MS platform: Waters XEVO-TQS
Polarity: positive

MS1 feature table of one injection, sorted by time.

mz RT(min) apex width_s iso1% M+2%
359.675 20.30 2.8e6 32 - -
162.657 20.36 3.6e6 25 - -
125.788 20.36 3.5e6 57 - -
224.169 20.36 3.5e6 35 - -
295.154 20.36 3.3e6 25 - -
170.978 20.36 3.1e6 22 - -
114.011 20.36 3.1e6 41 - -
303.603 20.36 2.8e6 16 - -
182.948 20.41 4.3e6 70 - -
138.078 20.41 3.6e6 70 - -
119.964 20.41 3.6e6 38 - -
182.820 20.46 4.4e6 44 - -
280.048 20.46 3.7e6 32 - -
313.013 20.46 3.7e6 19 - -
360.763 20.46 3.6e6 25 - -
183.844 20.46 3.0e6 16 - -
184.996 20.52 5.2e6 127 - -
194.981 20.52 4.2e6 76 - -
207.079 20.52 3.9e6 22 - -
171.170 20.52 3.7e6 41 - -
118.043 20.52 3.3e6 32 - -
224.105 20.52 3.3e6 44 - -
200.166 20.52 3.2e6 25 - -
151.840 20.57 3.7e6 54 - -
127.132 20.57 3.7e6 85 - -
122.332 20.57 3.6e6 76 - -
125.852 20.57 3.5e6 28 - -
138.206 20.62 4.2e6 25 - -
275.952 20.62 3.8e6 19 - -
206.823 20.62 3.4e6 25 - -
338.040 20.67 4.2e6 79 - -
363.579 20.67 3.8e6 19 - -
359.034 20.67 3.8e6 38 - -
246.508 20.67 3.7e6 92 - -
338.360 20.67 3.3e6 28 - -
192.101 20.67 3.1e6 19 - -
182.628 20.67 3.1e6 44 - -
305.332 20.67 2.9e6 19 - -
171.106 20.73 4.3e6 38 - -
337.784 20.73 3.9e6 57 - -
